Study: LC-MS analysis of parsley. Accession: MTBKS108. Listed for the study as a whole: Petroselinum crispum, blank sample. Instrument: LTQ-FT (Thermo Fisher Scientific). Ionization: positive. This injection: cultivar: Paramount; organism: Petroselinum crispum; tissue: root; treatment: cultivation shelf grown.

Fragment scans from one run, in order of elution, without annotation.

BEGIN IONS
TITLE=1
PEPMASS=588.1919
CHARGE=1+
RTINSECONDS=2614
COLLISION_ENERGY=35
249.050 556
250.116 216
277.348 297
334.219 233
340.309 175
378.224 330
381.310 179
410.787 297
411.687 180
415.218 175
435.159 242
440.930 218
457.246 227
459.415 267
505.699 354
523.536 404
527.364 224
538.113 175
543.530 209
544.317 408
569.346 999
570.369 886
END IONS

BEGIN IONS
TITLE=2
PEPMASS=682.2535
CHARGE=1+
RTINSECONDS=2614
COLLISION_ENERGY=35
259.184 79
412.342 75
434.208 70
484.073 65
501.275 70
519.334 392
520.539 434
541.463 94
544.299 141
574.412 110
596.313 285
611.314 80
620.649 119
623.691 136
632.159 75
636.479 65
639.005 128
651.471 285
662.748 158
663.395 437
664.196 999
665.363 75
END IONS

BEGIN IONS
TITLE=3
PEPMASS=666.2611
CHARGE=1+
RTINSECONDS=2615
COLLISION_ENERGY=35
211.084 999
217.224 67
231.019 89
247.086 105
301.247 102
303.081 110
319.215 252
393.131 106
423.695 85
483.475 68
501.448 81
504.237 188
527.492 131
532.524 108
601.429 294
603.486 67
616.313 103
622.714 127
630.554 131
631.371 112
648.229 291
649.491 73
END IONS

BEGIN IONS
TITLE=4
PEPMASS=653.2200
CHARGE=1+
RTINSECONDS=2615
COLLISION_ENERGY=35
211.062 178
249.184 93
264.931 142
271.118 92
323.198 110
325.226 452
326.990 102
341.234 117
357.008 83
358.308 90
365.364 80
490.356 166
491.147 84
520.356 142
523.291 150
577.447 144
598.944 125
599.569 148
621.943 104
634.397 380
635.445 999
636.461 294
END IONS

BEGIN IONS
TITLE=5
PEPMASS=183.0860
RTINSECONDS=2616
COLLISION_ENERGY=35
68.983 42
86.982 14
98.951 28
110.961 34
128.928 94
136.990 39
141.960 22
146.970 606
164.990 999
166.110 12
END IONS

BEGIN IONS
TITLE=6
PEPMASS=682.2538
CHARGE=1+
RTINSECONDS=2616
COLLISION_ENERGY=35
278.207 678
301.340 417
326.376 440
396.270 341
410.215 388
433.229 642
459.170 304
497.353 440
501.128 471
503.700 310
518.555 310
526.266 517
527.328 614
553.151 408
600.856 680
611.443 617
620.173 435
623.839 323
638.635 460
651.278 310
652.335 312
664.338 999
END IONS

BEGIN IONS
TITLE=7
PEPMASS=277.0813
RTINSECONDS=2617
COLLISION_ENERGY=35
129.976 733
151.090 12
159.177 19
160.100 22
161.141 26
187.095 383
188.114 477
205.085 203
215.032 371
216.100 34
217.089 15
231.093 123
233.090 366
235.268 45
241.228 13
249.181 47
259.087 999
260.147 98
262.084 18
END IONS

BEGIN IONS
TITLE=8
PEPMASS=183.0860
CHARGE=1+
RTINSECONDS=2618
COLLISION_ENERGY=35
68.922 40
99.006 30
111.071 32
128.963 104
137.036 32
141.960 23
147.051 557
164.979 999
166.074 10
END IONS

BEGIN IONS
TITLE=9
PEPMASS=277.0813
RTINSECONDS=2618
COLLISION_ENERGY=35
130.050 826
159.097 14
160.078 30
160.989 12
187.054 420
188.021 488
205.001 221
213.088 10
215.034 347
216.130 24
231.121 124
233.021 392
235.290 42
249.178 71
259.081 999
260.175 54
END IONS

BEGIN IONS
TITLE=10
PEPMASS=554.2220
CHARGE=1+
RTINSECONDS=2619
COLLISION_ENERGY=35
174.073 35
175.121 14
187.110 37
189.018 76
215.049 28
233.141 999
251.046 905
343.237 13
373.132 17
375.187 20
425.435 17
432.295 77
433.327 37
480.337 14
488.666 20
491.034 14
508.206 17
518.414 32
519.125 12
535.475 18
536.365 63
537.270 12
END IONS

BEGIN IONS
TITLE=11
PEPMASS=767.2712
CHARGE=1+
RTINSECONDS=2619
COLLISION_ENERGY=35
271.104 401
313.371 64
333.229 36
475.346 70
491.326 43
519.184 999
519.812 74
559.868 36
591.113 107
629.421 57
638.291 54
681.238 93
687.201 36
693.501 36
694.940 35
702.538 37
719.265 42
723.327 187
730.758 38
731.499 75
748.801 81
749.499 71
END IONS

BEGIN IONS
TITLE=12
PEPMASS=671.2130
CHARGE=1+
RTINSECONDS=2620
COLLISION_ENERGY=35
309.262 128
329.783 144
354.246 143
395.222 278
430.240 122
431.117 115
434.406 190
474.163 179
494.332 999
495.367 960
497.415 113
509.451 145
523.141 140
534.412 138
542.475 111
555.134 265
584.932 182
634.243 337
652.401 463
653.249 630
654.310 142
662.011 184
END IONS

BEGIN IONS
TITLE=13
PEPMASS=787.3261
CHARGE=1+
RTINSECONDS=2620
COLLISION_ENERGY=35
249.114 999
267.145 31
341.265 65
380.151 32
388.246 21
392.902 24
411.227 175
413.999 22
511.233 32
589.499 92
697.401 21
720.571 21
725.527 24
733.591 21
739.090 71
743.125 60
751.294 415
754.967 39
756.493 92
768.721 218
769.354 759
772.655 25
END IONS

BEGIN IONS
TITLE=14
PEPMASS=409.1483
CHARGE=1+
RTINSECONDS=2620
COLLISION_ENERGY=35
229.076 999
247.041 574
390.381 15
391.194 20
END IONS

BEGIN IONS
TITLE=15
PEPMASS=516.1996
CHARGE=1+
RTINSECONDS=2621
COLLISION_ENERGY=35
179.029 28
189.032 12
199.117 11
203.068 19
209.006 41
243.131 14
284.156 29
341.256 13
369.165 133
370.253 27
387.206 999
423.268 14
441.263 177
442.381 20
451.425 41
453.033 17
481.201 16
497.497 25
498.335 80
499.260 34
507.034 15
END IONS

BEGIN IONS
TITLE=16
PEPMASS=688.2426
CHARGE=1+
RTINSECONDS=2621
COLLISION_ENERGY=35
305.117 302
338.264 220
369.175 239
377.234 253
438.906 247
478.220 258
481.689 298
511.220 261
525.313 614
526.411 399
540.022 556
549.862 578
558.192 277
563.219 285
585.613 535
617.497 221
644.271 327
665.506 572
669.358 871
670.397 999
672.065 276
679.037 410
END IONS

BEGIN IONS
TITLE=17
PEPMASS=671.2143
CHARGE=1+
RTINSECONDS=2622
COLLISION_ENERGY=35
309.324 167
327.195 79
332.322 615
333.364 104
394.951 164
474.209 324
485.512 109
490.302 76
494.568 999
495.543 389
507.284 122
508.315 245
509.446 137
515.225 94
555.308 376
586.573 91
611.252 206
617.922 159
626.564 242
627.370 167
652.537 530
653.436 243
END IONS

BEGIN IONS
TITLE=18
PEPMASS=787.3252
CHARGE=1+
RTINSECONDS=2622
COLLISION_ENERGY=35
249.122 833
311.315 34
323.215 20
341.265 37
410.697 57
411.339 157
444.704 20
475.299 36
503.332 27
508.594 21
648.389 17
695.934 55
729.235 27
732.823 26
738.493 33
739.424 38
751.286 539
756.299 236
757.215 36
759.983 23
768.722 81
769.430 999
END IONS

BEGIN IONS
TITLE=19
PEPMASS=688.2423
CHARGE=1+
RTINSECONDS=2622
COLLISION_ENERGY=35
247.042 219
305.195 202
327.151 287
350.274 319
412.050 518
415.180 404
475.190 302
540.317 199
541.247 253
559.272 611
561.015 256
562.166 483
597.783 416
627.394 389
630.482 295
631.264 436
657.319 206
658.524 274
665.257 253
669.178 276
670.239 999
679.402 400
END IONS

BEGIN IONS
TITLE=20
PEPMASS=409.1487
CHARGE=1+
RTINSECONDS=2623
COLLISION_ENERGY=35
229.068 999
247.039 579
390.446 12
391.200 21
END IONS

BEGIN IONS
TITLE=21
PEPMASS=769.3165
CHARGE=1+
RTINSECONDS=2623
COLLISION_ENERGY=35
249.009 202
406.063 94
425.512 67
468.566 46
493.272 67
544.872 48
559.414 69
589.494 219
607.498 162
610.447 52
611.211 47
630.850 64
648.276 114
682.782 117
713.543 69
719.461 46
720.331 101
721.382 52
738.480 119
750.645 256
751.428 999
753.894 156
END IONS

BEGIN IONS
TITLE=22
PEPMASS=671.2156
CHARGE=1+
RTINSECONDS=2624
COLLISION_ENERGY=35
466.873 308
494.393 273
495.383 832
496.315 537
510.046 338
536.795 257
543.222 443
556.257 413
579.915 471
589.619 312
591.445 273
609.405 264
613.274 600
626.385 341
627.512 423
628.489 312
641.006 289
650.516 251
653.371 655
654.113 999
655.698 473
656.912 385
END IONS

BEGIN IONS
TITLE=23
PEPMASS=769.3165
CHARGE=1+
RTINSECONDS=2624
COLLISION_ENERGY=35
249.168 331
357.403 34
411.214 57
442.220 38
458.727 88
493.059 50
558.979 49
559.610 40
576.457 38
577.327 98
587.009 65
589.388 103
607.500 200
625.391 43
648.414 46
671.005 37
720.973 36
733.284 118
738.397 170
739.312 45
746.779 93
751.341 999
END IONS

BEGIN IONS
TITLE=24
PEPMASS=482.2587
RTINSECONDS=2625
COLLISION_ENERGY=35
277.134 38
284.260 37
321.377 73
375.077 81
396.287 110
399.440 43
410.197 107
412.350 63
418.415 59
422.444 71
432.661 45
436.333 140
437.404 37
438.297 159
439.282 40
446.378 118
447.254 74
450.123 43
458.406 38
464.389 999
465.346 161
472.701 40
END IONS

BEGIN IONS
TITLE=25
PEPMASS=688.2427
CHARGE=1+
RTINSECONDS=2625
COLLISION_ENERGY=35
305.220 231
333.229 300
409.233 278
412.832 444
491.519 303
509.367 234
513.516 283
515.595 228
526.393 407
544.659 297
556.979 248
558.213 302
559.369 241
606.006 387
607.363 252
617.101 339
624.779 340
644.654 452
645.363 256
652.339 238
670.710 999
671.455 843
END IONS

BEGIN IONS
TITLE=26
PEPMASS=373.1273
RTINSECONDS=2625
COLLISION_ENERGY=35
137.132 51
151.095 45
210.213 32
219.204 43
229.179 55
253.280 50
256.871 40
283.840 62
291.165 52
294.223 53
301.312 56
311.360 79
313.180 97
327.161 52
328.079 55
329.321 46
331.277 255
332.123 999
337.296 45
351.790 59
354.177 165
355.197 658
END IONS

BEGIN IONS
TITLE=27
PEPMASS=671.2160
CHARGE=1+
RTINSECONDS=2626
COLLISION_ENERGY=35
286.276 94
297.225 162
329.332 156
351.921 106
398.184 157
425.084 88
475.130 158
495.530 635
510.340 139
519.970 82
551.505 119
582.469 111
609.320 134
613.383 85
624.153 192
626.832 188
628.247 109
628.868 171
634.933 91
641.003 83
644.305 80
654.085 999
END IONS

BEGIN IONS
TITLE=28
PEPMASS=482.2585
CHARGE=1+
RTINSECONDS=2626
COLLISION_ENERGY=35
171.186 66
181.066 49
308.339 48
309.326 113
361.369 98
404.120 64
410.391 102
412.385 52
416.921 59
418.463 88
421.394 99
436.324 127
438.250 268
445.376 68
446.342 166
451.311 65
454.804 50
463.511 83
464.319 999
465.201 411
468.361 54
473.074 149
END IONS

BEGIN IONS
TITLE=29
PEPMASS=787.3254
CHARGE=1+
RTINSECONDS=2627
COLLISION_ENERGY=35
249.180 705
250.222 314
267.257 50
341.298 157
380.313 66
411.384 170
412.337 76
512.250 202
555.421 50
687.731 66
703.039 59
706.586 51
727.503 77
739.349 60
750.692 67
751.880 255
752.520 232
756.641 204
757.590 213
764.013 89
769.297 999
770.394 863
END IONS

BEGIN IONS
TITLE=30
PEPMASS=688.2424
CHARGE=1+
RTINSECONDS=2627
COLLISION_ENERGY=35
311.112 118
311.981 136
323.203 194
413.356 120
463.113 145
478.444 121
493.270 186
495.951 118
508.338 132
525.584 162
527.183 205
550.658 143
551.463 165
567.190 134
568.927 205
573.764 120
606.115 145
617.315 263
645.316 449
670.650 479
671.549 999
680.500 141
END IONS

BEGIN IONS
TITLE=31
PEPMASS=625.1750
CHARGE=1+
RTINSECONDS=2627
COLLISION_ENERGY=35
235.070 12
258.175 12
286.153 58
295.130 87
301.119 999
313.052 169
343.110 12
355.145 14
396.956 14
457.293 26
463.131 200
487.435 26
501.448 14
537.391 13
539.622 15
560.835 12
562.754 15
580.419 23
589.096 22
606.289 45
607.388 121
615.901 17
END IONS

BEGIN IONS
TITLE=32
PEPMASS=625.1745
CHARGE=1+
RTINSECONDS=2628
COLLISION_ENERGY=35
258.124 12
271.148 12
276.975 15
286.195 72
295.191 86
301.085 999
313.225 113
358.352 11
375.908 23
445.357 15
457.266 17
463.221 243
468.671 11
487.394 11
488.442 20
492.710 11
551.584 10
589.510 13
593.456 14
602.833 13
606.273 52
607.216 203
END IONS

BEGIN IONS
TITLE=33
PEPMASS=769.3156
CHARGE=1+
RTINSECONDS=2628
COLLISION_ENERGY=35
249.018 632
411.655 268
486.339 81
559.392 150
573.564 203
589.215 105
590.433 154
594.688 124
607.510 117
608.473 530
641.460 95
664.227 101
679.460 65
695.154 150
704.168 70
721.332 150
722.517 105
734.438 73
738.247 135
739.128 145
751.482 509
752.400 999
END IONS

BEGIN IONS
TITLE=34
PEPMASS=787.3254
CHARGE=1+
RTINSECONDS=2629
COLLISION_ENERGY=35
249.123 598
249.960 390
267.765 82
292.104 61
411.340 73
412.330 92
512.053 196
525.077 78
546.510 64
548.383 65
591.490 73
624.003 97
680.216 90
732.608 139
739.856 155
751.596 259
752.570 444
756.387 142
757.250 72
769.658 869
770.443 999
772.501 238
END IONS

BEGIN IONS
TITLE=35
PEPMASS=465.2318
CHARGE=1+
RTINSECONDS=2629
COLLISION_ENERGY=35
153.003 294
170.878 399
267.303 316
297.140 140
303.042 585
315.225 91
316.284 83
317.264 125
332.371 179
333.080 999
336.109 166
378.392 85
393.297 122
406.283 115
408.873 78
419.216 239
420.735 129
436.487 82
445.270 76
446.543 352
447.374 380
448.367 74
END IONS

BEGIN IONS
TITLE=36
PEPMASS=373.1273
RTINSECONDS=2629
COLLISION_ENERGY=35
114.977 27
177.945 29
207.086 71
210.114 35
210.897 44
213.797 35
229.090 62
243.169 38
259.964 37
301.147 33
311.152 75
313.223 39
325.824 31
327.378 84
331.067 240
332.100 999
343.292 87
349.182 78
349.797 49
355.269 704
358.213 27
363.932 199
END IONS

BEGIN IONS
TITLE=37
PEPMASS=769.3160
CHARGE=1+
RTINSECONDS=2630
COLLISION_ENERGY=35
249.102 673
250.128 283
411.396 271
493.350 167
559.451 154
561.281 142
589.415 143
590.542 246
597.462 135
607.232 175
608.412 655
627.634 119
631.411 115
701.318 118
721.494 172
722.461 281
726.235 264
740.596 149
751.814 999
752.432 651
753.376 181
761.270 148
END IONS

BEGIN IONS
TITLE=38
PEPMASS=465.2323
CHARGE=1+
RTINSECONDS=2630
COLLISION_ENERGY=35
135.166 91
153.014 147
249.056 74
267.146 121
297.053 61
303.178 327
317.235 63
331.217 71
332.976 999
344.130 61
377.211 76
401.066 217
403.232 83
418.679 122
420.740 94
421.419 125
429.413 82
446.357 370
447.270 582
448.305 114
455.380 93
456.066 117
END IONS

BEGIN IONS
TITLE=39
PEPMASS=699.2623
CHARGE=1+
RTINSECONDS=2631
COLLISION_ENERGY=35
247.297 243
272.149 329
309.284 999
321.101 290
360.322 252
376.985 254
433.952 730
435.333 314
468.380 242
501.505 408
508.556 381
522.728 285
535.439 253
537.125 397
566.321 456
567.263 365
579.124 241
648.289 224
654.594 206
669.393 220
676.750 290
681.367 834
END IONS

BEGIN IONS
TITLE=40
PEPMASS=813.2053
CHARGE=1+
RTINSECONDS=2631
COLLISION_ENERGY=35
271.082 925
313.107 79
317.247 39
402.429 48
403.195 186
433.342 96
501.245 31
519.155 794
537.180 36
565.327 109
633.251 55
645.314 69
651.254 624
663.239 641
672.591 76
674.632 46
681.215 247
764.651 53
769.259 38
777.489 30
794.678 129
795.287 999
END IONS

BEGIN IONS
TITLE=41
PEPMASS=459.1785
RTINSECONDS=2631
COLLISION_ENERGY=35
187.917 15
199.204 16
209.097 137
217.059 80
223.191 11
225.195 28
241.080 15
243.095 58
251.158 35
266.215 37
284.258 63
312.183 454
313.202 30
330.158 999
378.111 25
396.114 209
413.205 15
415.208 11
423.196 17
440.520 40
441.291 169
442.249 115
END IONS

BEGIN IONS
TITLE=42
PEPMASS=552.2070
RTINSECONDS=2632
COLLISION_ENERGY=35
207.101 93
249.172 32
325.204 127
337.252 54
343.120 648
355.178 392
361.416 22
372.349 215
373.010 999
432.245 39
435.181 26
450.217 32
464.155 57
478.769 21
487.738 60
505.873 25
507.272 33
508.278 80
516.715 41
524.463 27
533.476 57
534.325 146
END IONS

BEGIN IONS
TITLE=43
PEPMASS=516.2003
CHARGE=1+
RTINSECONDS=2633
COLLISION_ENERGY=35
284.247 24
352.187 14
369.282 40
370.161 67
387.192 999
441.359 117
451.483 18
497.557 19
498.321 28
499.331 11
END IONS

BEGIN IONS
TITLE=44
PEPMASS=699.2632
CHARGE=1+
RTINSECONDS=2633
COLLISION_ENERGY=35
271.068 451
272.316 171
303.266 226
309.321 374
311.098 140
350.208 136
358.719 196
369.281 144
449.110 165
451.383 191
489.230 139
501.521 155
519.368 159
566.460 203
577.200 144
613.341 143
636.995 195
651.241 130
655.470 360
663.184 252
681.269 999
690.747 170
END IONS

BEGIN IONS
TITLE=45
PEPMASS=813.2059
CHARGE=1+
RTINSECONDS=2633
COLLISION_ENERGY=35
271.033 667
306.318 22
313.147 26
361.256 21
363.353 20
403.212 159
433.042 82
519.099 714
537.343 31
603.014 22
627.205 38
633.292 34
645.152 83
651.078 580
651.692 28
656.996 26
663.187 499
680.669 44
681.303 228
683.645 22
759.458 61
795.193 999
END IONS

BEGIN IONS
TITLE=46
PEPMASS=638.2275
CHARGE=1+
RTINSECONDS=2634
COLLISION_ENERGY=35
211.119 999
223.130 74
249.079 116
271.149 238
299.043 54
301.003 88
319.210 297
374.914 66
392.982 75
405.320 112
410.866 86
422.928 232
441.067 302
458.031 56
459.152 333
461.226 82
509.210 57
517.199 55
591.553 48
619.137 91
620.405 212
629.518 109
END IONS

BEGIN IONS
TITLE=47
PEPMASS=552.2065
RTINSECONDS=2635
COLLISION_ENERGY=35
207.082 54
231.079 39
325.222 114
339.267 45
343.046 366
355.224 359
372.937 999
390.175 30
405.277 45
427.718 31
432.425 35
446.120 29
450.268 37
464.214 37
478.719 76
487.722 104
508.104 49
514.891 58
516.962 41
533.349 48
534.376 105
543.352 50
END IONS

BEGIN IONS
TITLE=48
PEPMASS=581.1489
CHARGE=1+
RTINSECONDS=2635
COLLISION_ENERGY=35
271.198 12
287.100 999
449.072 286
465.258 11
537.335 14
562.306 12
563.333 18
END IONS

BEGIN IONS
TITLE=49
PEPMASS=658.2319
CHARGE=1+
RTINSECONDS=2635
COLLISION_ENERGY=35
297.082 290
357.164 153
451.401 261
469.217 172
470.790 195
471.412 644
475.187 234
489.295 427
496.501 197
505.120 541
519.396 451
535.997 246
537.022 328
575.611 228
584.057 312
586.295 174
596.557 273
610.096 281
622.494 150
627.880 191
639.461 843
640.438 999
END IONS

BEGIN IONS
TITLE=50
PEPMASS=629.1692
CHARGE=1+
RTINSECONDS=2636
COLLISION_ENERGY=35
286.168 170
308.033 204
344.980 311
443.822 193
449.505 188
466.346 170
506.379 172
507.281 448
508.364 182
538.552 260
545.512 166
546.214 201
555.304 344
556.113 151
557.204 587
584.440 366
585.280 169
593.477 176
610.322 472
611.270 830
612.275 183
619.474 999
END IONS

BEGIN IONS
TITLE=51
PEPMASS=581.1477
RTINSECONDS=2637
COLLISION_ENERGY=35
271.095 13
287.095 999
418.171 13
449.063 295
537.447 11
563.242 28
END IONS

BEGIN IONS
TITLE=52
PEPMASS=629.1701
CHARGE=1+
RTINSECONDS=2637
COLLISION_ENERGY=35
249.180 126
308.153 151
317.242 183
380.404 82
443.205 76
449.551 79
453.348 161
466.317 113
483.370 115
485.171 157
499.392 101
507.348 117
546.569 87
550.401 99
554.868 186
583.371 127
593.441 199
596.279 93
610.320 397
611.235 999
618.108 183
619.407 123
END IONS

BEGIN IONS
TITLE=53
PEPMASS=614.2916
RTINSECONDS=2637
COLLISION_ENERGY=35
253.060 118
308.333 147
414.360 114
437.175 179
448.724 176
451.185 215
467.116 137
479.435 143
513.181 160
539.449 255
540.137 292
548.940 622
555.748 114
567.132 164
569.478 130
575.088 135
578.004 372
583.458 114
595.591 999
596.313 888
597.223 522
604.652 331
END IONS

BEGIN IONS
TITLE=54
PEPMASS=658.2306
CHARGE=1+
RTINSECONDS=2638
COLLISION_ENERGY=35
265.248 235
297.320 215
327.312 198
411.338 189
459.310 331
464.227 192
471.249 420
487.247 192
489.012 875
501.523 190
505.427 526
518.898 874
536.466 374
537.282 800
572.519 251
583.582 322
598.177 337
599.172 260
613.879 263
627.980 517
639.422 502
640.474 999
END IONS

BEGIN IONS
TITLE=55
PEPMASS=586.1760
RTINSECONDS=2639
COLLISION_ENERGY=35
274.167 145
406.252 162
407.333 151
415.234 228
423.292 259
424.223 195
439.393 341
456.433 319
457.296 152
496.082 155
521.856 124
542.450 308
543.255 126
547.693 169
549.230 172
550.127 188
551.569 129
557.206 115
563.510 148
567.336 984
568.334 999
576.188 158
END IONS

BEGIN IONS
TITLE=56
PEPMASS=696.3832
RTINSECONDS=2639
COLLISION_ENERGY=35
240.224 52
258.213 32
341.273 68
371.460 32
454.177 38
538.481 30
556.429 36
557.407 27
574.507 56
582.904 27
591.375 66
593.553 55
602.905 45
639.882 45
640.828 40
645.157 102
650.247 572
659.155 999
677.403 40
678.315 39
679.303 91
688.109 63
END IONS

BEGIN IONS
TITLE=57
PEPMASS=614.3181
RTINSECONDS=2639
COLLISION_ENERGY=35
213.198 110
402.677 152
412.291 157
414.267 120
439.517 115
451.838 222
483.089 101
497.272 152
540.034 490
540.964 182
548.854 702
550.324 156
553.410 175
560.442 119
576.374 109
578.332 420
591.712 246
594.441 118
595.587 423
596.346 999
597.138 542
604.469 213
END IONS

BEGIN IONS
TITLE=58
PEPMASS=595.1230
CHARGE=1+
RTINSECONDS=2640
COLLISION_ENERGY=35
221.214 99
271.140 487
383.323 79
418.287 101
430.823 86
432.250 265
433.095 257
450.714 112
451.331 84
466.422 80
472.376 95
505.986 79
523.130 231
533.748 80
534.651 81
541.371 112
549.251 85
559.241 111
565.467 96
576.203 490
577.353 999
581.468 101
END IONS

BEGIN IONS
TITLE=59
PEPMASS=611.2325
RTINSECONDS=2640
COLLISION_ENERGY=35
237.030 137
250.978 113
272.092 189
273.139 137
317.025 999
353.111 139
411.366 157
421.049 161
435.232 185
441.475 146
477.998 180
479.260 482
482.350 156
514.540 135
522.500 158
539.294 114
546.392 124
567.111 152
575.191 203
586.939 135
592.276 907
593.262 913
END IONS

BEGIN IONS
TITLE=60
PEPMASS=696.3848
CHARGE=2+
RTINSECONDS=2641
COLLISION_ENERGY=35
313.179 55
341.175 92
454.199 46
591.397 75
593.779 53
640.211 66
645.035 118
650.202 678
659.160 999
679.377 84
687.763 115
801.441 92
818.543 182
863.648 45
938.631 181
939.784 58
946.604 212
947.546 66
1051.660 84
1075.611 331
1076.753 114
1203.754 100
END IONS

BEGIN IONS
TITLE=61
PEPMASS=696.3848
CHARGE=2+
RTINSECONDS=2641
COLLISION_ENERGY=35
341.110 87
574.328 63
602.674 73
645.144 183
650.269 622
651.118 91
659.191 999
660.093 106
679.472 141
687.807 134
801.573 105
818.492 183
819.530 62
938.582 196
939.660 70
946.599 235
947.604 121
1051.761 67
1075.618 317
1076.613 160
1203.755 87
1204.736 63
END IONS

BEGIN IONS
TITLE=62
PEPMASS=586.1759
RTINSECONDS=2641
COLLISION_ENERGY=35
313.389 185
366.420 139
410.280 145
423.154 193
438.257 157
439.352 193
453.013 135
456.269 808
457.223 293
460.062 198
488.503 236
511.245 134
520.684 228
522.353 138
524.369 253
540.227 220
541.022 281
542.293 428
549.026 275
550.099 210
567.353 999
568.335 946
END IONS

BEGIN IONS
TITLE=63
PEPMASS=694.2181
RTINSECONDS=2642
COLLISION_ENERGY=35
230.988 224
247.027 320
271.180 152
273.134 201
289.156 429
339.160 347
356.995 160
375.174 196
393.126 374
425.085 259
443.074 662
460.535 135
461.211 999
479.006 541
494.963 108
643.321 195
650.285 124
657.302 132
658.361 111
661.211 180
675.304 951
676.311 578
END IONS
